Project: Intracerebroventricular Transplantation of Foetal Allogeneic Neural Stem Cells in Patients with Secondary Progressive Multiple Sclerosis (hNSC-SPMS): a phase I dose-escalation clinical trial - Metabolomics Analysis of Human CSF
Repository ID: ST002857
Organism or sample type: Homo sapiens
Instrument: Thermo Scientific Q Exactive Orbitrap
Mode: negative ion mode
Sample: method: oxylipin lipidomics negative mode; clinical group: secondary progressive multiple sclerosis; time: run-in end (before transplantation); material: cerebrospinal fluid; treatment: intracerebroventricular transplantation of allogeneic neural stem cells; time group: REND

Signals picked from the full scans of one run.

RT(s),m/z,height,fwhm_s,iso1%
23,148.0506,3.4e5,16,-
32,174.9553,1.8e6,4,4
32,146.9602,5.2e5,4,-
33,288.9367,2.0e6,3,17
33,402.9170,7.3e5,3,31
33,304.9082,4.0e5,4,19
33,272.9592,7.2e6,3,28
33,130.9825,2.2e6,4,2
33,386.9396,1.3e6,3,42
33,270.9800,5.4e5,3,26
33,275.9062,4.9e5,4,13
33,262.9303,3.5e5,4,26
33,148.9487,3.1e5,4,13
34,244.9639,1.4e6,3,24
34,159.9783,7.1e5,6,-
34,156.9984,4.9e5,4,14
34,158.9776,5.9e6,6,2
34,340.9465,4.1e5,2,28
35,408.9339,9.1e5,1,30
35,476.9212,6.0e5,2,30
35,544.9087,5.2e5,1,34
35,612.8960,5.0e5,1,37
35,680.8836,3.3e5,2,45
36,362.9409,6.6e6,3,16
36,226.9655,5.6e6,3,12
36,294.9533,4.6e6,3,15
36,430.9280,2.1e6,3,19
36,566.9030,2.1e6,2,22
36,498.9157,1.8e6,3,21
36,634.8906,1.7e6,2,25
36,397.8887,4.1e5,2,-
36,394.8905,4.0e5,2,-
36,360.9741,3.0e5,3,-
36,702.8782,1.3e6,2,26
36,770.8656,1.0e6,2,27
37,316.9477,1.9e7,2,6
37,248.9601,1.8e7,2,5
37,112.9842,1.4e7,2,2
37,384.9352,1.3e7,2,7
37,520.9098,1.3e7,2,9
37,452.9226,1.3e7,2,9
37,588.8975,1.3e7,2,10
37,656.8850,7.8e6,2,11
37,724.8726,6.2e6,2,13
37,180.9721,4.7e6,2,4
37,792.8601,4.7e6,2,13
37,758.8665,6.7e5,1,-
37,604.8716,6.1e5,2,-
37,536.8840,5.0e5,2,-
37,672.8590,4.7e5,2,-
37,740.8464,4.2e5,2,-
37,468.8962,3.5e5,2,-
37,378.9182,3.4e5,3,-
37,306.9191,6.5e6,1,-
37,374.9064,3.7e6,1,-
37,510.8811,3.4e6,1,-
37,442.8938,3.3e6,1,-
37,578.8688,2.9e6,1,-
37,308.9161,2.1e6,1,-
37,714.8439,1.4e6,1,-
37,376.9033,1.2e6,1,-
37,444.8907,1.0e6,1,-
37,254.9167,6.7e5,1,-
37,186.9286,5.3e5,2,-
37,322.9041,3.8e5,1,-
37,556.8738,3.1e5,2,-
38,238.9313,5.1e6,1,-
38,364.8775,1.9e6,1,-
38,240.9284,1.6e6,1,-
38,170.9432,1.2e6,2,-
38,490.8237,1.1e6,1,-
38,366.8745,1.1e6,1,-
38,492.8208,1.1e6,1,-
38,352.9120,1.0e6,1,-
38,560.8081,8.8e5,1,-
38,618.7668,8.8e5,1,-
38,284.9246,8.2e5,1,-
38,616.7696,6.3e5,1,-
38,300.8843,5.3e5,1,-
38,172.9403,4.0e5,2,-
38,244.8879,4.0e5,1,-
38,296.8902,5.1e6,1,-
38,102.9554,4.6e6,2,-
38,228.9024,3.7e6,2,-
38,298.8872,3.3e6,1,-
38,230.8995,2.3e6,2,-
38,104.9524,1.8e6,2,-
38,356.8459,1.5e6,2,-
38,354.8489,1.5e6,2,-
38,482.7919,1.4e6,2,-
38,216.9366,1.3e6,3,13
38,540.7505,1.3e6,2,-
38,598.7093,1.1e6,2,-
38,480.7948,1.1e6,2,-
38,550.7794,1.1e6,1,-
38,414.8045,1.0e6,2,-
38,422.8363,9.7e5,1,-
38,608.7383,9.6e5,1,-
38,600.7064,8.9e5,1,-
38,424.8334,8.8e5,1,-
